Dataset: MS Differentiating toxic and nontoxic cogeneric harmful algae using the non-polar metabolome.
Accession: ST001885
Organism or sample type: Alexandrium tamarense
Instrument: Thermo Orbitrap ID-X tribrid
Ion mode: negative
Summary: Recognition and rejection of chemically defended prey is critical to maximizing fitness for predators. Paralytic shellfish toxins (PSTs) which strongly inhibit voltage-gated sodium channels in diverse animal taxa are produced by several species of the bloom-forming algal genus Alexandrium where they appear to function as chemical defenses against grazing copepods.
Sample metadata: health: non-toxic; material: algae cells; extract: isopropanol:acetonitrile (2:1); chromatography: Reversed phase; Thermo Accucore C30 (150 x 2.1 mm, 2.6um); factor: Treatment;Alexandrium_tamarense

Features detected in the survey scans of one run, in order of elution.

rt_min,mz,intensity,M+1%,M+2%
4.81,299.099,4.1e5,-,-
4.81,843.527,2.9e5,65,-
4.81,345.104,2.2e5,-,-
4.81,820.317,1.5e5,-,-
4.81,703.496,1.1e5,-,-
4.81,433.012,1.1e5,-,-
4.81,626.492,1.1e5,-,-
4.81,451.002,1.0e5,-,-
4.81,176.998,8.8e4,-,-
4.82,704.508,2.3e5,35,-
4.82,1067.647,1.5e5,82,-
4.82,337.029,1.3e5,-,-
4.83,637.461,4.6e5,35,-
4.83,513.457,1.6e5,-,-
4.83,750.498,1.5e5,61,-
4.83,591.471,1.4e5,38,-
4.83,180.989,9.2e4,-,-
4.85,821.546,1.6e5,58,-
4.86,248.961,2.4e5,-,-
4.86,401.005,1.1e5,-,-
4.86,844.571,1.0e5,-,-
4.86,447.027,9.8e4,-,-
4.88,835.594,5.1e5,49,13
4.88,291.008,1.7e5,-,-
4.88,1035.643,1.6e5,-,-
4.88,950.673,1.3e5,65,-
4.88,320.998,1.0e5,-,-
4.89,259.002,1.6e5,-,-
4.90,212.911,1.8e5,-,-
4.90,358.994,1.3e5,-,-
4.90,547.022,9.3e4,-,-
4.90,831.559,8.9e4,-,-
4.91,200.859,9.7e4,-,-
4.91,353.004,9.1e4,-,-
4.92,997.555,2.8e5,75,22
4.92,750.529,1.2e5,-,-
4.92,582.510,9.9e4,-,-
4.92,467.014,8.9e4,-,-
4.93,593.082,1.2e5,-,-
4.93,967.508,5.3e5,78,-
4.93,692.508,4.4e5,40,-
4.93,738.498,3.7e5,33,-
4.93,606.510,2.8e5,35,-
4.93,987.534,2.2e5,77,28
4.93,995.539,2.0e5,95,-
4.93,991.631,1.7e5,79,-
4.93,156.981,1.7e5,-,-
4.93,830.556,1.4e5,-,-
4.93,551.033,9.1e4,-,-
4.93,368.999,8.8e4,-,-
4.94,810.276,5.4e5,33,-
4.94,813.480,3.5e5,67,-
4.94,159.975,3.5e5,-,-
4.94,614.492,3.3e5,39,29
4.94,765.483,3.0e5,32,-
4.94,1107.703,2.3e5,70,30
4.94,811.464,1.8e5,48,-
4.94,721.468,1.5e5,-,-
4.94,975.533,1.4e5,45,-
4.94,877.512,1.3e5,48,-
4.94,578.515,1.3e5,-,-
4.94,960.678,1.3e5,55,-
4.94,739.516,1.3e5,50,-
4.94,971.555,1.1e5,65,-
4.94,1070.666,1.1e5,-,-
4.94,401.005,9.6e4,-,-
4.94,370.994,9.0e4,-,-
4.94,933.539,8.8e4,-,-
4.95,652.484,2.1e5,-,-
4.95,283.001,9.5e4,-,-
4.95,838.642,8.8e4,67,-
4.96,1027.566,1.3e5,87,-
4.96,368.998,1.0e5,-,-
4.96,981.524,9.6e4,86,-
4.97,957.524,2.3e5,45,-
4.97,983.539,2.2e5,87,-
4.98,938.536,2.9e5,53,-
4.98,1606.129,1.1e5,104,57
4.99,1011.571,1.3e5,63,-
4.99,1285.763,1.2e5,91,43
4.99,855.537,1.0e5,-,-
4.99,953.529,1.0e5,65,-
5.00,637.461,2.4e5,36,-
5.00,580.494,2.4e5,38,-
5.01,700.492,2.8e5,42,35
5.01,440.998,9.6e4,-,-
5.01,799.558,9.3e4,-,-
5.02,768.480,3.2e5,33,33
5.02,690.463,1.3e5,46,65
5.03,814.470,1.7e5,40,28
5.03,308.998,1.6e5,-,-
5.03,823.482,1.0e5,-,-
5.03,1151.762,9.9e4,72,-
5.04,1091.708,1.7e5,64,-
5.04,419.032,1.2e5,-,-
5.04,341.145,1.1e5,-,-
5.05,999.534,3.9e5,74,23
5.05,455.014,1.5e5,-,-
5.05,753.512,1.5e5,56,-
5.05,473.005,1.1e5,-,-
